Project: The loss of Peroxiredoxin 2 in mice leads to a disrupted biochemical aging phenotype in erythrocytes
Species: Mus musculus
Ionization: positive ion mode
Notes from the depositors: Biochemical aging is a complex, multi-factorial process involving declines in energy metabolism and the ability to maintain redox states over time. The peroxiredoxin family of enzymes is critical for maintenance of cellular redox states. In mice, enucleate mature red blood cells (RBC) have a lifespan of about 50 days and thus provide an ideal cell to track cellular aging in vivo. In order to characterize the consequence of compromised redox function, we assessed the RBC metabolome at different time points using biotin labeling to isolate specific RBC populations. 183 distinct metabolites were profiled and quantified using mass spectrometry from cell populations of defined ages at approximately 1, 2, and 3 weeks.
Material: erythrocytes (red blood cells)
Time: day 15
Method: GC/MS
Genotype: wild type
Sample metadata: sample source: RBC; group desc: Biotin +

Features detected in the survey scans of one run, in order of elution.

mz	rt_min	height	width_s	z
343.1	13.65	6.4e4	1	-
149.1	13.65	9.5e4	3	-
145.9	13.65	6.7e4	1	-
133.1	13.66	1.3e5	3	-
147.3	13.67	2.3e5	2	-
283.1	13.67	7.8e4	3	-
79.0	13.67	6.0e4	3	-
119.1	13.67	7.2e4	2	-
72.2	13.68	1.4e5	2	-
250.8	13.68	7.1e4	1	-
131.1	13.69	7.2e4	4	-
342.2	13.69	6.7e4	2	-
132.8	13.69	9.7e4	4	-
377.2	13.69	8.4e4	1	-
55.1	13.70	7.9e4	4	-
283.1	13.70	6.1e4	2	-
206.5	13.70	2.7e5	3	-
341.2	13.70	1.3e5	2	-
325.2	13.70	6.1e4	2	-
190.7	13.70	9.3e4	2	-
280.6	13.71	7.3e4	3	-
177.1	13.71	6.1e4	2	-
341.0	13.71	1.3e5	3	-
310.7	13.71	6.7e4	1	-
326.9	13.72	8.0e4	1	-
193.0	13.72	9.7e4	2	-
95.1	13.72	6.1e4	3	-
222.2	13.72	6.0e4	3	-
96.1	13.73	9.4e4	4	-
129.0	13.73	6.4e4	7	-
265.2	13.74	7.8e4	1	-
206.1	13.75	1.3e5	4	-
311.4	13.75	8.9e4	3	-
309.3	13.75	8.6e4	1	-
117.0	13.75	6.5e4	5	-
327.0	13.76	7.5e4	1	-
149.2	13.76	7.5e4	1	-
146.6	13.76	1.7e5	3	-
145.2	13.77	6.1e4	2	-
191.1	13.77	1.4e5	9	-
205.7	13.77	1.0e5	2	-
342.1	13.77	7.0e4	2	-
69.1	13.77	6.1e4	2	-
96.0	13.80	1.1e5	4	-
132.6	13.80	6.4e4	3	-
149.0	13.82	6.1e4	3	-
205.0	13.82	6.5e4	3	-
219.2	13.82	6.6e4	2	-
72.4	13.83	1.7e5	4	-
133.2	13.83	9.3e4	4	-
340.7	13.83	7.0e4	4	-
177.1	13.83	6.5e4	3	-
146.2	13.84	6.8e4	2	-
283.2	13.85	9.5e4	2	-
55.2	13.85	8.5e4	1	-
325.1	13.86	8.9e4	1	-
190.5	13.86	7.3e4	2	-
57.3	13.86	6.0e4	1	-
206.2	13.87	1.8e5	4	-
74.8	13.87	1.5e5	2	-
96.4	13.89	8.0e4	3	-
72.2	13.90	8.4e4	3	-
325.1	13.90	6.5e4	5	-
341.1	13.90	1.7e5	5	-
221.2	13.90	1.3e5	2	-
94.9	13.91	7.1e4	3	-
146.7	13.91	1.2e5	3	-
95.3	13.92	6.1e4	5	-
190.8	13.92	1.2e5	3	-
93.0	13.92	8.2e4	3	-
77.1	13.92	9.0e4	3	-
280.5	13.93	8.9e4	2	-
208.2	13.94	2.6e5	2	-
205.3	13.95	9.4e4	3	-
299.2	13.95	1.5e5	2	-
327.1	13.95	8.2e4	3	-
117.0	13.96	6.3e4	2	-
149.1	13.96	6.1e4	4	-
177.0	13.97	6.6e4	5	-
146.0	13.98	8.9e4	1	-
192.3	13.99	1.0e5	3	-
265.1	13.99	7.6e4	1	-
340.5	13.99	7.4e4	3	-
149.1	13.99	7.2e4	3	-
96.1	13.99	1.6e5	3	-
131.1	13.99	7.2e4	1	-
190.5	14.00	7.1e4	3	-
148.1	14.01	1.0e5	5	-
72.6	14.02	2.3e5	2	-
205.9	14.03	1.4e5	3	-
192.1	14.03	7.9e4	2	-
342.1	14.03	1.0e5	9	-
280.3	14.03	9.2e4	1	-
204.6	14.04	1.1e5	2	-
429.1	14.05	9.5e4	2	-
343.1	14.06	7.2e4	1	-
59.0	14.06	6.5e4	1	-
283.1	14.06	1.1e5	5	-
117.1	14.06	9.0e4	3	-
339.3	14.06	6.7e4	1	-
